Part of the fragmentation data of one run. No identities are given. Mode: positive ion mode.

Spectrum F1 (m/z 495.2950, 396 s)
mz,intensity
109.065,36
121.101,27
139.112,25
191.143,40
219.138,100
259.154,80
293.174,62
385.237,22
477.285,31
495.301,64

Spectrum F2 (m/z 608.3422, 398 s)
mz,intensity
75.092,3
153.988,4
236.016,4
301.359,4
324.401,4
335.221,7
335.257,7
398.214,24
510.268,16
608.341,100

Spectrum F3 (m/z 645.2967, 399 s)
mz,intensity
155.128,20
201.165,25
233.818,23
249.150,22
421.223,23
421.311,100
430.683,23
492.238,28
496.262,29
510.239,87

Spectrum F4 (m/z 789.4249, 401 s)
mz,intensity
96.898,3
143.135,2
245.934,3
325.200,4
366.249,3
487.214,17
543.282,7
715.353,14
756.764,3
789.424,100

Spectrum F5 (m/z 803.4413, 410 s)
mz,intensity
270.126,7
278.986,7
301.307,8
335.263,11
335.298,24
363.370,7
501.231,9
543.279,19
746.491,10
803.439,100

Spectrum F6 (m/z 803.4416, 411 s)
mz,intensity
82.923,7
335.255,10
335.293,19
367.931,6
501.228,11
543.277,12
640.688,5
670.501,6
758.459,5
803.443,100

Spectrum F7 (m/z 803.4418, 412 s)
mz,intensity
88.997,5
283.152,7
501.230,15
502.207,5
543.277,14
803.442,100

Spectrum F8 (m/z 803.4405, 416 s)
mz,intensity
168.882,6
335.268,11
335.308,15
345.697,7
451.979,7
453.422,7
501.230,9
543.277,22
746.332,12
803.442,100

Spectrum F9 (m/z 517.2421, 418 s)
mz,intensity
88.068,3
234.086,56
335.192,6
335.231,12
377.040,4
517.241,100

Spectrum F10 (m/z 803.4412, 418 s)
mz,intensity
86.040,2
103.877,2
182.182,3
267.157,2
501.230,16
543.278,12
674.130,3
747.524,3
757.690,2
803.441,100

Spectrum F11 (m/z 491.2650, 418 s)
mz,intensity
97.102,18
125.096,41
189.112,61
219.138,76
227.128,28
263.128,19
445.259,20
463.268,20
473.255,19
491.261,100

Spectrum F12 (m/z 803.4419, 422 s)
mz,intensity
65.075,5
82.915,11
259.119,9
328.350,7
335.234,7
335.270,29
549.452,9
599.503,9
745.831,9
803.440,100

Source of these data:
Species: Quercus muehlenbergii
MS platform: Orbitrap Fusion
Material: leaf
Setting: botanical garden, adult live plants
Project: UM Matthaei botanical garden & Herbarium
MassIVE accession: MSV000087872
